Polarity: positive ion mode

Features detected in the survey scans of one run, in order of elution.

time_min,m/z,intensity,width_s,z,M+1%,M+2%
4.41,1303.276,5.8e1,4,-,-,-
4.41,1249.358,3.8e1,2,-,-,-
4.41,657.182,2.4e1,3,-,-,-
4.42,647.165,5.7e1,3,-,-,-
4.42,801.182,3.8e1,3,-,-,-
4.46,158.970,4.3e1,4,-,-,-
4.47,113.967,5.4e1,14,-,-,-
4.47,593.170,3.0e1,5,-,-,-
4.47,128.957,2.9e1,18,-,-,-
4.47,186.957,1.4e1,4,-,-,-
4.48,736.754,5.4e1,3,-,-,-
4.48,346.242,3.3e1,4,-,-,-
4.50,514.905,3.3e1,3,-,-,-
4.50,578.172,1.5e1,6,-,-,-
4.50,497.207,1.2e1,4,-,-,-
4.50,843.178,1.1e1,3,-,-,-
4.51,515.248,3.5e1,3,-,-,-
4.51,536.229,2.6e1,3,-,-,-
4.51,339.078,2.3e1,3,-,-,-
4.51,515.576,2.0e1,3,-,-,-
4.51,360.216,2.0e1,3,-,-,-
4.52,593.149,3.2e1,3,-,-,-
4.52,130.970,2.2e1,3,-,-,-
4.53,173.133,1.9e1,3,-,-,-
4.55,415.116,4.1e1,4,-,-,-
4.55,637.184,2.7e1,3,-,-,-
4.56,112.020,1.7e1,3,-,-,-
4.57,158.967,5.3e1,5,-,-,-
4.57,480.232,3.4e1,3,-,-,-
4.57,772.377,1.7e1,5,-,-,-
4.59,102.096,2.1e1,14,-,-,-
4.60,461.776,5.4e1,2,-,-,-
4.60,449.124,1.2e1,5,-,-,-
4.61,578.166,2.1e1,8,-,-,-
4.61,186.962,1.7e1,9,-,-,-
4.61,110.024,1.3e1,8,-,-,-
4.63,370.251,5.9e1,4,-,-,-
4.63,611.173,4.1e1,4,-,-,-
4.63,481.234,3.2e1,2,-,-,-
4.63,111.024,1.9e1,5,-,-,-
4.63,158.009,1.1e1,3,-,-,-
4.64,559.168,3.6e1,3,-,-,-
4.65,324.144,5.6e1,2,-,-,-
4.65,137.064,5.5e1,3,-,-,-
4.65,359.160,3.0e1,4,-,-,-
4.68,165.061,5.6e1,5,-,-,-
4.68,303.051,2.3e1,3,-,-,-
4.68,561.174,1.6e1,4,-,-,-
4.70,263.103,4.1e1,4,-,-,-
4.72,596.175,5.3e1,8,-,-,-
4.74,735.903,2.8e1,5,-,-,-
4.74,201.012,1.5e1,5,-,-,-
4.74,110.025,1.0e1,4,-,-,-
4.75,625.182,4.9e1,6,-,-,-
4.76,344.262,4.4e1,4,-,-,-
4.76,481.114,2.5e1,4,-,-,-
4.79,112.018,1.2e1,7,-,-,-
4.79,343.113,9.1e0,3,-,-,-
4.79,185.992,9.1e0,3,-,-,-
4.80,503.190,1.5e1,4,-,-,-
4.80,110.020,9.1e0,4,-,-,-
4.81,102.094,1.8e1,8,-,-,-
4.81,373.144,1.4e1,3,-,-,-
4.82,758.701,3.2e1,2,-,-,-
4.82,128.958,2.8e1,6,-,-,-
4.83,165.059,4.3e1,3,-,-,-
4.83,834.238,1.3e1,4,-,-,-
4.84,765.349,1.0e1,3,-,-,-
4.85,815.231,2.1e1,4,-,-,-
4.85,177.058,6.0e1,5,-,-,-
4.85,795.127,5.9e1,2,-,-,-
4.85,1594.339,4.4e1,3,-,-,-
4.85,782.671,4.2e1,4,-,-,-
4.85,1534.339,2.8e1,2,-,-,-
4.86,784.172,2.1e1,3,-,-,-
4.86,1233.345,1.5e1,3,-,-,-
4.86,779.721,9.5e0,4,-,-,-
4.87,1564.353,3.6e1,4,1,136,97
4.87,479.114,1.8e1,5,-,-,-
4.88,1595.340,4.2e1,5,-,-,-
4.88,798.169,3.1e1,4,-,-,-
4.88,799.188,2.4e1,3,-,-,-
4.88,813.194,1.8e1,5,-,-,-
4.88,797.185,1.1e1,5,-,-,-
4.89,649.092,3.3e1,3,-,-,-
4.89,648.081,2.8e1,5,-,-,-
4.90,678.112,1.4e1,3,-,-,-
4.90,509.142,5.2e1,3,-,-,-
4.91,112.962,9.1e0,3,-,-,-
4.92,130.973,3.0e1,10,-,-,-
4.92,341.146,1.2e1,7,-,-,-
4.93,201.013,1.1e1,4,-,-,-
4.94,321.064,2.1e1,4,-,-,-
4.94,706.327,1.8e1,3,-,-,-
4.95,155.003,3.2e1,18,-,-,-
4.95,787.230,1.8e1,4,-,-,-
4.96,110.024,1.4e1,8,-,-,-
4.96,112.021,1.4e1,6,-,-,-
4.96,469.053,1.3e1,4,-,-,-
4.96,158.967,4.9e1,11,-,-,-
